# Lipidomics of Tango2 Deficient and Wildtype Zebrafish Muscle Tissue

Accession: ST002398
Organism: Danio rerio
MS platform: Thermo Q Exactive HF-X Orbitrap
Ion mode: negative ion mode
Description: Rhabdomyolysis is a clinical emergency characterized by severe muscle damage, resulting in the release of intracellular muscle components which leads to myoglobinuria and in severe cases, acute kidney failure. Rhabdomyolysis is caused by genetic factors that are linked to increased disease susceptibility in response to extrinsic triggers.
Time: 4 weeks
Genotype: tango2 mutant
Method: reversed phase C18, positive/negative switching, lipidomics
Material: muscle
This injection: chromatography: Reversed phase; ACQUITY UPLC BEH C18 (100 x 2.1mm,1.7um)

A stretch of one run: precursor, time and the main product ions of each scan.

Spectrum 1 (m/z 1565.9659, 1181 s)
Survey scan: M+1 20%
strong (>30%): 159.003 301.708 462.310 621.810 628.732 702.101

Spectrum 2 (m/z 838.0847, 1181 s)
strong (>30%): 218.040
medium (5-30%): 135.951 471.465 485.934 522.588 838.078

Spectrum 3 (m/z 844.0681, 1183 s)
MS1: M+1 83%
strong (>30%): 61.987 62.046 218.993 483.187 844.076
medium (5-30%): 146.179 164.850

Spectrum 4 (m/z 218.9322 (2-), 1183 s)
strong (>30%): 61.987 129.867 160.842 174.990 198.982 201.835 201.879
medium (5-30%): 127.870 178.993 202.887

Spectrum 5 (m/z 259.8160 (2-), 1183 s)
strong (>30%): 221.843 223.839
weak (<5%): 217.850 219.310 259.817

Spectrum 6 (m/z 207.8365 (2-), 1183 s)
strong (>30%): 125.872 127.870 162.839 163.847
medium (5-30%): 157.863 159.860
weak (<5%): 162.982 163.986 207.838 218.864

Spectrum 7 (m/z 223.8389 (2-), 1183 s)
strong (>30%): 223.840
medium (5-30%): 164.836 178.834
weak (<5%): 61.987 97.930 204.884 205.829 206.881 218.871 221.843

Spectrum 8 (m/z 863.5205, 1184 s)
strong (>30%): 73.075 80.042 96.091 213.014 269.930 435.023 438.409

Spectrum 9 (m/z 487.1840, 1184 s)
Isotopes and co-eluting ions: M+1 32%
strong (>30%): 73.040 215.977 259.107 487.184
medium (5-30%): 85.040 173.058
weak (<5%): 174.954 215.951 418.998

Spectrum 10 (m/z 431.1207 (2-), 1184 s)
strong (>30%): 173.058 199.038 231.075
medium (5-30%): 160.842 171.056 218.667 218.693 390.992 411.004 431.122

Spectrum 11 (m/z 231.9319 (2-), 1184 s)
strong (>30%): 99.925 100.932 115.920 116.928 127.869 143.951 175.942 181.897 186.935 187.942

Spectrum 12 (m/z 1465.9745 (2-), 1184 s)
strong (>30%): 156.836 251.744 283.805 390.822 709.041 709.181 987.255
medium (5-30%): 192.625

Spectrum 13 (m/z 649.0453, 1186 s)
strong (>30%): 649.047
medium (5-30%): 435.023
weak (<5%): 60.929 213.014 347.012 361.226 436.042 445.525 580.055 629.043

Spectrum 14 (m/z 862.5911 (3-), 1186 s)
strong (>30%): 301.704 435.022 701.950

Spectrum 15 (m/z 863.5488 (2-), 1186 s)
strong (>30%): 60.941 213.014 301.654 712.139
medium (5-30%): 67.674 74.786 150.600 158.039 170.933

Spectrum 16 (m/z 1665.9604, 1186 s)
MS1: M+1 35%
strong (>30%): 170.856 218.988 219.014 301.699
medium (5-30%): 117.172 138.591 160.309 226.197 258.506 332.810

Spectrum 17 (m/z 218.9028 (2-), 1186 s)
strong (>30%): 61.987 127.869 129.867 160.842 174.990 198.982 201.835 201.879
medium (5-30%): 170.987 184.876

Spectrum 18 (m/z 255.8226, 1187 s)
strong (>30%): 219.846
weak (<5%): 217.850

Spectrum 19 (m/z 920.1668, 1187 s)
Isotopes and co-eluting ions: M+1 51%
strong (>30%): 255.218 301.707 342.121 461.327 660.840 702.051 920.162

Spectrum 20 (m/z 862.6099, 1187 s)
strong (>30%): 61.075 90.896 129.843 213.015 672.146

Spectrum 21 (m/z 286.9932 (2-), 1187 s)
strong (>30%): 286.993
medium (5-30%): 217.598 236.996 266.983
weak (<5%): 92.412 217.566 226.993 301.647 301.713 305.004

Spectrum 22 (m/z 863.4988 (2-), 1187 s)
strong (>30%): 60.930 90.340 99.665 213.014 258.078 448.054 629.034 633.035 701.769 701.899

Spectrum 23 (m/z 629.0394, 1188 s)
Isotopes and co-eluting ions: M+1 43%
strong (>30%): 629.040
medium (5-30%): 219.019
weak (<5%): 53.944 69.929 141.050 308.328 481.013 609.034 618.759

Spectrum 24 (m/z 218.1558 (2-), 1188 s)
strong (>30%): 127.870
medium (5-30%): 128.878 159.860 181.896
weak (<5%): 61.987 172.867 174.989

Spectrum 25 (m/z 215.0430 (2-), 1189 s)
strong (>30%): 125.872
medium (5-30%): 126.880 157.863 182.859 194.988
weak (<5%): 122.893 166.993 170.871 186.898 219.107

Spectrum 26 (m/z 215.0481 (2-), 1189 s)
strong (>30%): 125.872
medium (5-30%): 122.894 126.881 157.863 182.859 194.987
weak (<5%): 166.993 170.871 186.898 219.338

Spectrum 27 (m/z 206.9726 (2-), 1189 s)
strong (>30%): 118.992 127.869 162.982
medium (5-30%): 75.002 125.872 157.863 159.860 162.839 163.846 206.972

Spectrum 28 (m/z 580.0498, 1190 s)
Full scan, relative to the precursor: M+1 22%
strong (>30%): 580.050
medium (5-30%): 367.035
weak (<5%): 60.933 60.936 81.088 240.990 491.045 559.038 560.044 564.226

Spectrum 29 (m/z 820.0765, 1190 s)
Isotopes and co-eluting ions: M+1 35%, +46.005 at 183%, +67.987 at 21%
strong (>30%): 219.110 820.077
medium (5-30%): 126.170 269.878 394.273

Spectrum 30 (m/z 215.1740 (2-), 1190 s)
strong (>30%): 125.872
medium (5-30%): 126.880 157.863 182.859
weak (<5%): 122.893 166.992 170.870 194.987 219.099

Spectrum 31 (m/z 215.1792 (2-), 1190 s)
strong (>30%): 125.872
medium (5-30%): 126.880 157.863 182.858
weak (<5%): 122.894 166.992 170.871 194.988

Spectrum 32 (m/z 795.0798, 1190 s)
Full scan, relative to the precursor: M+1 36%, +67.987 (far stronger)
strong (>30%): 60.929 60.932 213.015 795.080
medium (5-30%): 135.020 182.964 236.085 263.136 265.004 701.766

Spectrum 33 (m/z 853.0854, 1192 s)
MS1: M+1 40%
strong (>30%): 215.769 853.091
medium (5-30%): 208.778 300.901 340.658 396.075 776.316

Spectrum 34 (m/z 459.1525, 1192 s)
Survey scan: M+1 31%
strong (>30%): 245.091
medium (5-30%): 218.758 459.153
weak (<5%): 160.842 354.998

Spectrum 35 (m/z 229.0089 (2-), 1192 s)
strong (>30%): 229.010
medium (5-30%): 80.916 125.872 181.897
weak (<5%): 157.862 182.954 202.888 204.884 209.003 218.745

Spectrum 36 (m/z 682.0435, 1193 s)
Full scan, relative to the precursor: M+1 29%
strong (>30%): 453.034 682.044
medium (5-30%): 143.011 213.014 215.945 650.051
weak (<5%): 92.995 229.009 239.012 407.033

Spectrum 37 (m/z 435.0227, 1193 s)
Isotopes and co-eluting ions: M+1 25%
strong (>30%): 435.023
weak (<5%): 174.955 327.007 347.013 395.009 415.017

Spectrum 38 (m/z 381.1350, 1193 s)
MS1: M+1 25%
strong (>30%): 215.259 381.134
medium (5-30%): 96.959 154.053 208.076 215.235 240.066 340.984
weak (<5%): 360.994

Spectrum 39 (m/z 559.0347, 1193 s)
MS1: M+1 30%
strong (>30%): 559.036
medium (5-30%): 217.035
weak (<5%): 107.030 107.917 217.009 264.826 283.035 462.998

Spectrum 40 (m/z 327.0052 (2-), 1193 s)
strong (>30%): 327.006
medium (5-30%): 217.004 286.992 307.001
weak (<5%): 59.981 60.665 93.739 103.927 201.045 278.986

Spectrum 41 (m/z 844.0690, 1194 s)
strong (>30%): 60.575 145.349 219.318 248.720 270.690
medium (5-30%): 85.149

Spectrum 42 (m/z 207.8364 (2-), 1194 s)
strong (>30%): 125.872 127.870 162.839 163.847
medium (5-30%): 157.863 159.860 207.837
weak (<5%): 161.885 163.986 176.859

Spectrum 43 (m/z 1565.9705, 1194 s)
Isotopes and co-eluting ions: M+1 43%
strong (>30%): 219.085
medium (5-30%): 136.336 156.790 183.250 278.032 325.738

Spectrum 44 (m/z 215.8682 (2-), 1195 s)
strong (>30%): 125.872
medium (5-30%): 126.880 157.862
weak (<5%): 170.871 217.372

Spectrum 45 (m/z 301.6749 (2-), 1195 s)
strong (>30%): 217.363 221.842 248.867 263.890 265.887
medium (5-30%): 60.645 112.985 223.839 262.881 264.881

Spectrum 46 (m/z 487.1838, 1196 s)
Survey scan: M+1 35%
strong (>30%): 73.040 259.107 487.184
medium (5-30%): 85.039 173.058 215.958 215.985 259.078
weak (<5%): 179.929 361.195

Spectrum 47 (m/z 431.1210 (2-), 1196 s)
strong (>30%): 173.058 199.037 231.075
medium (5-30%): 57.008 160.842 215.933 215.962 231.009 390.994 411.002

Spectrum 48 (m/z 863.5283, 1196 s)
strong (>30%): 86.885 87.915 213.014 219.079 219.105 661.473
medium (5-30%): 205.235

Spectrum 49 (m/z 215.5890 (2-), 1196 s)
strong (>30%): 125.872
medium (5-30%): 126.880 157.863
weak (<5%): 122.893 170.870 219.098

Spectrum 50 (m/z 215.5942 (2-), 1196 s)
strong (>30%): 125.872
medium (5-30%): 126.880 157.863
weak (<5%): 122.893 170.870 194.988 219.082

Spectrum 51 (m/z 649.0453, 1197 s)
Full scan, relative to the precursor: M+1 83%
strong (>30%): 649.046
medium (5-30%): 435.024
weak (<5%): 60.931 213.015 260.796 301.709 347.013 367.019 580.052 629.040

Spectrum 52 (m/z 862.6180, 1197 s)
strong (>30%): 60.930 60.934 83.039 149.132 168.084 213.015 301.704 367.868 435.027 702.742

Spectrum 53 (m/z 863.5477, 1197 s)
strong (>30%): 213.016 219.004
medium (5-30%): 74.076 111.938 139.165 497.229 670.851

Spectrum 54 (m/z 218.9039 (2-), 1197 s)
strong (>30%): 61.987 127.870 129.867 160.842 174.990 201.835 201.879 202.887
medium (5-30%): 175.036 198.982

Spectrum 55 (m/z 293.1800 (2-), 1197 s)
strong (>30%): 96.959 293.180
medium (5-30%): 217.485
weak (<5%): 60.638 103.919 164.835 217.510 220.465 252.992 258.009

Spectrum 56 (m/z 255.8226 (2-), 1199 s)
strong (>30%): 219.846

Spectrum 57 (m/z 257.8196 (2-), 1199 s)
strong (>30%): 219.846 221.842
weak (<5%): 257.820

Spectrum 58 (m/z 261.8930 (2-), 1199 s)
strong (>30%): 219.846 223.840 246.869 261.893
medium (5-30%): 160.842 219.031 225.838 228.902 242.918 279.856

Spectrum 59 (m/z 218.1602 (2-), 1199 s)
strong (>30%): 127.869
medium (5-30%): 128.878 159.860 174.990 181.898
weak (<5%): 60.648 61.987 172.867 198.982

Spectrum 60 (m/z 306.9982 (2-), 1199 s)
strong (>30%): 307.000
medium (5-30%): 217.283 286.993
weak (<5%): 60.646 95.513 214.927 240.990 260.932 266.987 305.004

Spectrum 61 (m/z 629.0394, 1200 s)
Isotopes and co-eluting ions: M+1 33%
strong (>30%): 629.040
weak (<5%): 76.981 110.963 609.028

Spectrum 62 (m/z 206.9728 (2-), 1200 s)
strong (>30%): 118.992 127.869 162.982
medium (5-30%): 75.002 125.872 157.863 159.859 162.838 163.846 206.972
